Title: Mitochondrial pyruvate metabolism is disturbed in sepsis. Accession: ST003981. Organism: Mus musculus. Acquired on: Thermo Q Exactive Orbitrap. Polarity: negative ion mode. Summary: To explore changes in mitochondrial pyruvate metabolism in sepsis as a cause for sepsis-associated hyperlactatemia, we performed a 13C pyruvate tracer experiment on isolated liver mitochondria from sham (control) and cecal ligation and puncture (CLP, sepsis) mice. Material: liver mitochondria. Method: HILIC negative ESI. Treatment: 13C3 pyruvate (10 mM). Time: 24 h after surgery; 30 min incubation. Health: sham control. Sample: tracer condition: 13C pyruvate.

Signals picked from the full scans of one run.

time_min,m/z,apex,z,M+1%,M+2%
25.13,255.178,6.6e5,-,-,-
25.13,413.264,6.5e5,-,-,-
25.15,354.190,2.5e6,1,22,-
25.16,153.092,6.6e5,-,-,-
25.16,239.176,5.2e5,-,-,-
25.16,522.354,5.0e5,-,-,-
25.16,187.134,4.7e5,-,-,-
25.17,128.072,7.1e5,-,-,-
25.19,284.185,2.4e6,-,-,-
25.20,201.149,4.7e5,-,-,-
25.21,303.227,9.6e5,-,-,-
25.22,222.113,1.5e6,-,-,-
25.22,295.201,4.5e6,1,17,-
25.24,357.237,1.8e6,1,22,-
25.26,355.258,1.4e6,1,24,-
25.27,284.149,2.3e6,1,15,-
25.27,280.154,9.5e5,-,-,-
25.27,348.192,8.8e5,-,-,-
25.27,344.169,4.9e5,-,-,-
25.28,296.185,9.4e6,1,18,-
25.28,209.105,1.6e6,-,-,-
25.28,301.212,9.4e5,-,-,-
25.28,367.295,8.0e5,-,-,-
25.28,351.263,6.0e5,-,-,-
25.28,328.247,4.6e5,-,-,-
25.29,297.217,2.0e6,1,17,-
25.29,539.369,1.3e6,1,30,-
25.29,625.443,8.9e5,1,32,-
25.29,355.294,4.9e5,-,-,-
25.30,241.191,9.4e5,-,-,-
25.34,244.174,5.0e5,-,-,-
25.35,98.061,4.1e6,-,-,-
25.35,207.150,9.1e5,-,-,-
25.35,236.201,6.5e5,-,-,-
25.36,312.126,1.3e6,-,-,-
25.37,303.191,2.6e6,-,-,-
25.37,553.385,1.5e6,1,29,-
25.37,154.124,1.0e6,-,-,-
25.38,481.327,1.1e6,-,-,-
25.38,467.312,9.8e5,-,-,-
25.38,484.338,5.4e5,-,-,-
25.39,171.150,1.8e6,-,-,-
25.42,413.300,1.0e6,1,22,-
25.42,272.149,6.4e5,-,-,-
25.43,425.337,6.4e6,1,27,3
25.43,498.354,7.6e5,-,-,-
25.43,209.154,7.0e5,-,-,-
25.43,580.469,6.1e5,-,-,-
25.43,242.166,5.0e5,-,-,-
25.44,253.143,2.2e6,1,16,-
25.44,264.243,5.2e5,-,-,-
25.45,371.253,1.3e6,-,-,-
25.45,342.190,7.7e5,-,-,-
25.45,172.958,4.5e5,-,-,-
25.45,257.186,3.5e6,1,15,-
25.45,184.170,1.5e6,-,-,-
25.45,523.375,1.2e6,1,30,-
25.46,325.211,1.0e6,-,-,-
25.47,317.206,1.5e6,1,17,-
25.49,525.390,1.9e6,1,29,-
25.49,511.375,1.2e6,1,34,-
25.50,198.149,2.8e6,1,12,-
25.50,283.238,2.1e6,-,-,-
25.50,213.149,8.0e5,-,-,-
25.51,142.124,5.8e6,1,9,-
25.52,343.258,5.0e6,-,-,-
25.52,233.117,2.0e6,-,-,-
25.52,285.225,1.8e6,-,-,-
25.53,350.231,8.1e5,-,-,-
25.56,344.242,1.0e7,1,21,-
25.56,139.076,1.0e6,-,-,-
25.57,284.222,1.0e7,-,-,-
25.57,320.198,1.0e6,-,-,-
25.58,342.299,6.9e6,1,21,-
25.60,514.284,9.0e5,1,31,-
25.61,339.227,1.6e6,-,-,-
25.61,260.164,6.3e5,-,-,-
25.61,338.287,5.2e5,-,-,-
25.62,252.159,1.8e6,1,19,-
25.65,397.305,1.2e6,-,-,-
25.66,337.284,2.2e6,-,-,-
25.67,282.170,2.8e6,-,-,-
25.67,227.128,1.6e6,-,-,-
25.67,145.087,1.2e6,-,-,-
25.67,212.137,8.1e5,-,-,-
25.69,193.123,5.2e5,-,-,-
25.70,328.284,4.7e6,1,19,-
25.70,338.195,9.0e5,-,-,-
25.71,214.144,2.2e6,-,-,-
25.72,226.180,1.6e6,-,-,-
25.72,201.149,1.2e6,-,-,-
25.72,310.237,4.9e5,-,-,-
25.73,337.211,8.8e5,-,-,-
25.75,286.201,1.7e6,-,-,-
25.77,327.227,1.8e6,1,17,-
25.77,265.199,4.6e5,-,-,-
25.78,243.159,1.0e6,-,-,-
25.79,318.227,1.0e6,-,-,-
25.80,183.139,1.3e6,-,-,-
25.80,223.133,7.4e5,-,-,-
25.80,324.180,7.2e5,-,-,-
25.80,196.170,5.6e5,-,-,-
25.81,262.144,5.9e5,-,-,-
25.83,359.253,1.3e6,1,23,-
25.84,308.185,1.3e6,-,-,-
25.84,100.077,1.0e6,-,-,-
25.84,335.209,4.9e5,-,-,-
25.85,242.175,1.4e7,1,15,2
25.85,264.196,2.3e6,-,-,-
25.85,298.273,1.3e6,-,-,-
25.85,383.289,6.4e5,-,-,-
25.85,220.134,5.1e5,-,-,-
25.86,192.139,8.5e5,-,-,-
25.87,196.134,2.2e6,1,11,-
25.88,310.201,8.2e6,1,18,-
25.88,445.185,7.6e5,-,-,-
25.88,357.310,6.5e5,-,-,-
25.88,239.128,6.0e5,-,-,-
25.88,325.200,5.3e5,-,-,-
25.89,240.062,3.8e6,-,-,-
25.89,176.909,9.1e5,-,-,-
25.90,329.243,2.0e6,-,-,-
25.92,224.027,2.7e6,-,-,-
25.93,241.062,6.0e5,-,-,-
25.94,186.150,1.8e6,-,-,-
25.95,102.056,2.1e6,-,-,-
25.95,225.024,1.7e6,-,-,-
25.96,241.056,5.7e6,1,7,-
25.96,224.031,8.6e5,-,-,-
25.96,368.206,5.2e5,-,-,-
25.97,267.207,7.7e5,-,-,-
25.97,242.055,6.5e5,-,-,-
25.97,170.910,5.4e5,-,-,-
25.98,240.058,8.7e6,-,-,-
25.98,292.190,1.8e6,1,21,-
25.98,173.909,6.0e5,-,-,-
25.99,316.211,1.2e6,-,-,-
25.99,174.908,5.9e5,-,-,-
26.00,411.321,6.8e5,-,-,-
26.01,334.248,3.4e6,-,-,-
26.03,322.200,8.1e5,-,-,-
26.03,427.353,4.7e5,-,-,-
26.04,314.232,8.3e5,-,-,-
26.04,335.232,5.4e5,-,-,-
26.05,335.251,7.3e5,-,-,-
26.05,291.170,6.6e5,-,-,-
26.05,484.375,5.1e5,-,-,-
26.06,354.226,7.6e6,-,-,-
26.09,355.229,1.5e6,-,-,-
26.09,207.138,8.8e5,-,-,-
26.09,237.136,4.9e5,-,-,-
26.09,327.263,4.8e5,-,-,-
26.13,283.102,2.5e6,-,-,-
26.13,187.134,7.7e5,-,-,-
26.14,385.305,3.6e6,1,21,-
26.14,155.108,1.6e6,-,-,-
26.17,211.133,8.1e6,-,-,-
26.17,365.243,1.8e6,-,-,-
26.18,239.066,5.3e5,-,-,-
26.19,368.315,6.4e5,-,-,-
26.20,366.246,4.8e5,-,-,-
26.22,279.206,1.4e6,1,18,-
26.22,296.131,4.9e5,-,-,-
26.23,395.253,1.0e6,-,-,-
26.25,383.253,4.8e6,1,23,-
26.25,236.105,1.2e6,-,-,-
26.26,293.174,1.4e7,1,18,-
26.26,212.137,1.0e6,-,-,-
26.27,323.232,2.9e6,-,-,-
26.27,320.198,7.2e5,-,-,-
26.27,167.144,5.2e5,-,-,-
26.27,351.226,5.0e5,-,-,-
26.28,326.232,7.8e6,1,20,-
26.28,224.128,3.4e6,1,16,-
26.28,140.108,2.4e6,-,-,-
26.28,221.154,9.0e5,-,-,-
26.28,194.154,8.2e5,-,-,-
26.28,264.159,5.7e5,-,-,-
26.28,220.146,4.8e5,-,-,-
26.29,250.180,1.1e6,-,-,-
26.31,547.327,8.0e5,-,-,-
26.31,324.235,5.7e5,-,-,-
26.32,326.195,2.2e6,-,-,-
26.32,315.191,7.0e5,-,-,-
26.33,416.020,1.5e6,-,-,-
26.33,309.169,1.4e6,1,18,-
26.33,381.237,5.9e5,-,-,-
26.33,237.132,4.9e5,-,-,-
26.37,250.144,1.1e6,-,-,-
26.38,236.128,4.1e6,-,-,-
26.38,227.176,1.6e6,-,-,-
26.38,183.186,1.5e6,-,-,-
26.41,254.212,6.1e5,-,-,-
26.43,296.221,5.6e5,-,-,-
26.44,363.226,1.0e6,-,-,-
26.45,343.258,6.0e6,1,20,-
26.45,240.131,5.1e5,-,-,-
26.46,239.164,5.6e5,-,-,-
26.46,167.107,5.1e5,-,-,-
26.46,347.208,4.8e5,-,-,-
